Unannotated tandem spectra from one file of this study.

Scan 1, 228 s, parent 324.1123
m/z 324.1123   100.

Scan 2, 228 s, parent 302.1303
m/z 257.0726   100, 302.1303   31, 193.1013   13, 133.0648   5, 115.0542   4.

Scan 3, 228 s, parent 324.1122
m/z 324.1123   100, 302.1304   35, 303.1337   6.

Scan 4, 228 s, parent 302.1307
m/z 257.0729   100, 302.1307   30, 193.1016   12, 133.0650   5, 115.0544   4.

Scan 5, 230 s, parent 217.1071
m/z 102.0339   100, 110.0201   43, 167.0129   35, 125.9863   30, 111.0391   28, 154.9903   20, 113.9637   15, 145.0353   14, 111.0203   11, 97.9914   10, 147.0309   10, 182.9852   8, 184.0030   7, 84.9598   7, 139.0180   7, 94.0451   5, 217.1071   5, 171.9930   5.

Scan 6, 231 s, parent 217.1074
m/z 217.1071   100, 155.0705   94, 173.0812   74, 111.0442   47.

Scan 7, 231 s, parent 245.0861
m/z 181.0624   100, 159.0675   6, 163.0280   5, 245.0860   5.

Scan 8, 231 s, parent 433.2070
m/z 433.2072   100, 155.0706   58, 173.0812   12, 111.0442   11, 217.1074   10, 389.1811   9, 83.0493   6, 127.0756   3.

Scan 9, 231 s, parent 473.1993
m/z 473.1992   100.

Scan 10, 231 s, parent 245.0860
m/z 181.0624   100, 159.0674   6, 163.0280   5, 245.0860   5.

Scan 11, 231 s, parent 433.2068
m/z 433.2071   100, 155.0705   59, 173.0811   12, 111.0442   11, 217.1074   9, 389.1810   9, 83.0492   6, 127.0756   3.

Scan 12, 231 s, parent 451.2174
m/z 217.1074   100, 433.2070   71, 173.0812   57, 155.0705   50, 111.0442   22, 261.1335   13, 389.1812   12, 323.1703   10, 235.1177   10, 345.1549   7.

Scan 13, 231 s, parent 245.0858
m/z 181.0622   100, 159.0673   6, 163.0278   5, 245.0858   5.

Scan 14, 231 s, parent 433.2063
m/z 433.2066   100, 155.0703   60, 173.0809   12, 111.0440   12, 217.1071   10, 389.1805   10, 83.0491   6, 127.0753   3, 55.0545   3.

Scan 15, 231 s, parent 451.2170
m/z 217.1072   100, 433.2067   80, 173.0810   64, 155.0704   57, 111.0441   23, 261.1334   15, 323.1700   12, 235.1176   12, 389.1804   11, 345.1546   8.

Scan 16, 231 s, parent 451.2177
m/z 217.1074   100, 433.2070   74, 173.0811   62, 155.0705   56, 111.0442   23, 261.1335   13, 389.1809   12, 323.1702   11, 235.1178   9, 345.1547   8.

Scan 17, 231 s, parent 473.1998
m/z 473.1999   100.

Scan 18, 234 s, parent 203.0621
m/z 203.0621   100.

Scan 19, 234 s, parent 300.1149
m/z 300.1151   100, 191.0858   23, 255.0573   14, 131.0494   7, 98.0602   6, 185.0517   5, 177.0103   3.

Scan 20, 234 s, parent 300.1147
m/z 300.1148   100, 191.0856   24, 255.0570   14, 131.0493   8, 98.0601   6, 185.0516   5, 177.0101   3, 203.0620   2.

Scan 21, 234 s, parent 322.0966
m/z 322.0966   100, 300.1147   85, 301.1180   15, 203.0621   13.

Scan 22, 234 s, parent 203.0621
m/z 203.0622   100, 143.0258   18.

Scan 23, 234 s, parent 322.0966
m/z 322.0967   100.

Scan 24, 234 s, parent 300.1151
m/z 300.1151   100, 191.0858   23, 255.0573   14, 131.0494   7, 98.0602   6, 185.0518   5, 177.0104   3.

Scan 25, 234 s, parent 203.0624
m/z 203.0624   100, 143.0260   17.

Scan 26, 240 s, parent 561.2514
m/z 561.2517   100.

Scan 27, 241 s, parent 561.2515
m/z 102.0340   100, 167.0130   43, 110.0201   25, 125.9863   25, 154.9903   14, 111.0392   13, 139.0180   11, 561.2516   11, 145.0354   11, 97.9915   10, 184.0031   8, 147.0310   7, 111.0203   7, 324.1122   7, 113.9637   7, 182.9853   7, 322.0965   5, 94.0452   5.

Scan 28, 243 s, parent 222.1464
m/z 222.1465   100.

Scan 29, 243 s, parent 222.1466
m/z 222.1467   100.

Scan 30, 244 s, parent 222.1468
m/z 222.1468   100.

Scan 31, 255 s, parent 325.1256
m/z 325.1256   100.

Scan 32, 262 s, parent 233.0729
m/z 233.0731   100, 219.0574   37, 173.0367   13, 201.0468   8.

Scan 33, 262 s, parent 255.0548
m/z 255.0550   100.

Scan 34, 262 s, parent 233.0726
m/z 233.0725   100, 219.0570   35, 173.0363   12, 201.0464   8.

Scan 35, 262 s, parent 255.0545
m/z 255.0545   100, 233.0726   67, 234.0758   9.

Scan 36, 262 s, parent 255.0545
m/z 255.0545   100.

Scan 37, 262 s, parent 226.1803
m/z 226.1803   100, 180.1749   47, 163.1483   23, 83.0856   16, 81.0699   15, 95.0856   12.

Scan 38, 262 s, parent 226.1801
m/z 226.1802   100, 180.1747   43, 163.1482   22, 83.0855   16.

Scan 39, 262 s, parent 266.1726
m/z 266.1726   100.

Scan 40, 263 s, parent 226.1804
m/z 226.1805   100, 180.1750   49, 163.1484   23.

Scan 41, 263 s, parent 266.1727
m/z 226.1803   100, 266.1728   78, 244.1908   49, 227.1835   14.

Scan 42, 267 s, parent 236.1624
m/z 236.1624   100, 230.9573   23.

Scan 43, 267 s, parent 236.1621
m/z 102.0340   100, 167.0130   41, 125.9863   20, 110.0202   18, 111.0392   15, 104.1070   15, 154.9904   13, 140.0684   10, 145.0354   9, 139.0181   9, 97.9915   9, 182.9854   7, 147.0310   7, 184.0031   6, 113.9638   6, 144.9823   6, 194.1153   5, 111.0203   5.

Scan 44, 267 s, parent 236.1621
m/z 236.1622   100, 230.9569   23.

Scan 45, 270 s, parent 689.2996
m/z 689.3006   100.

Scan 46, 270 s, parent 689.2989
m/z 689.2996   100.

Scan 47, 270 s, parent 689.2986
m/z 689.2993   100.

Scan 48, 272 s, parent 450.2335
m/z 433.2067   100, 450.2335   50, 236.0805   35, 434.2100   22, 244.0667   6, 435.2120   4.

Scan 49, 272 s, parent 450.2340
m/z 433.2072   100, 155.0706   42, 450.2337   16, 173.0812   9, 111.0443   7, 217.1075   6, 389.1809   3.

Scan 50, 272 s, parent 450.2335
m/z 433.2065   100, 155.0703   45, 450.2328   17, 173.0809   11, 111.0440   8, 217.1070   7, 389.1804   3.

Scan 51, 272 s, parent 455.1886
m/z 455.1886   100.

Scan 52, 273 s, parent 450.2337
m/z 433.2067   100, 155.0704   42, 450.2332   18, 173.0809   9, 111.0441   7, 217.1071   6, 389.1806   3.

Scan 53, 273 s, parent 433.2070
m/z 433.2069   100, 155.0704   71, 173.0811   14, 111.0442   14, 217.1072   12, 389.1807   11, 83.0492   8, 127.0755   4, 55.0545   3, 129.0547   2, 101.0598   2.

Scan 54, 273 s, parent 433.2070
m/z 433.2069   100, 155.0704   56, 173.0811   11, 111.0441   11, 217.1073   9, 389.1806   9, 83.0492   6, 127.0755   3.

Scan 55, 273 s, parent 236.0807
m/z 236.0808   100, 155.0705   31, 214.0861   21, 163.0280   13, 181.0625   5, 172.0570   4, 229.0750   3, 159.0674   3, 145.0173   3.

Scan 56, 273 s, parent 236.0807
m/z 236.0807   100, 155.0704   27, 214.0861   22.

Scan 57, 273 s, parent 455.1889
m/z 455.1890   100.

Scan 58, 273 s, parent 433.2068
m/z 433.2069   100, 155.0704   62, 173.0811   12, 111.0441   11, 217.1073   10, 389.1808   9, 83.0492   6, 127.0755   3.

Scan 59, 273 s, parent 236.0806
m/z 236.0805   100, 155.0703   30, 214.0859   23, 163.0278   12, 181.0623   5, 172.0569   4, 229.0747   3, 145.0172   2, 159.0673   2, 83.0856   2, 181.0386   2, 124.0463   2, 56.9650   2, 192.0909   2, 111.0441   2, 111.0805   1, 159.0494   1, 119.0016   1.

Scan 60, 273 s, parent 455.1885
m/z 455.1884   100.

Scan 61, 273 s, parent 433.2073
m/z 433.2071   100, 155.0705   68, 111.0442   14, 173.0811   14, 217.1073   11, 389.1809   10, 83.0492   7, 127.0755   4, 55.0545   3, 129.0547   2.

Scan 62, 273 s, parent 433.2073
m/z 433.2071   100, 155.0705   60, 173.0812   12, 111.0442   11, 217.1074   10, 389.1809   10, 83.0493   6, 127.0755   4, 55.0545   3.

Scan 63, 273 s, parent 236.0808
m/z 236.0808   100, 155.0705   31, 214.0861   22, 163.0280   13, 181.0626   4, 172.0571   4, 229.0750   3, 159.0677   3, 145.0175   3, 181.0389   3, 192.0912   2.

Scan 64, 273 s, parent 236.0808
m/z 236.0808   100, 155.0704   28, 214.0861   21, 163.0281   11, 230.9571   7.

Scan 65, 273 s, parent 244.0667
m/z 236.0805   100, 244.0667   16, 237.0834   4, 239.0891   3.

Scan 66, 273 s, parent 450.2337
m/z 433.2067   100, 155.0704   43, 450.2332   16, 173.0810   10, 111.0441   7, 217.1072   6, 389.1806   3.

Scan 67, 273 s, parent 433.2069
m/z 433.2067   100, 155.0704   69, 173.0810   14, 111.0441   13, 217.1072   10, 389.1805   10, 83.0492   7, 127.0754   4, 55.0545   3, 101.0597   2, 129.0547   2.

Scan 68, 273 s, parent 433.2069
m/z 433.2067   100, 155.0704   59, 173.0810   12, 111.0441   11, 217.1072   10, 389.1805   9, 83.0491   6, 127.0754   3, 55.0545   2, 129.0546   2.

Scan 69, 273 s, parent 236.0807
m/z 236.0806   100, 155.0704   31, 214.0860   23, 163.0278   13, 181.0624   5, 172.0569   4, 229.0748   4, 159.0674   3, 145.0172   3, 56.9650   2, 83.0856   2, 181.0387   2, 192.0910   2, 124.0464   2, 111.0441   2, 111.0805   2, 83.0492   2, 119.0016   2.

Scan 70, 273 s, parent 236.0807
m/z 236.0807   100, 155.0704   28, 214.0860   23, 163.0280   11, 230.9570   8.

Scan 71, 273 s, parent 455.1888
m/z 455.1888   100, 433.2070   26, 236.0807   10, 434.2103   6, 450.2339   6, 451.2373   1, 244.0668   1, 435.2123   1.

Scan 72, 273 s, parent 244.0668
m/z 244.0670   100, 180.0432   52, 155.0704   51, 189.0485   33, 179.0004   19, 145.0222   17, 85.0648   17, 167.0354   16, 111.0441   15, 158.0482   14, 167.0536   14.

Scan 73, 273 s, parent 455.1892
m/z 455.1895   100.

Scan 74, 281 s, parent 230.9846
m/z 211.9708   100, 213.9687   94, 230.9846   19, 214.9719   8, 212.9741   8.
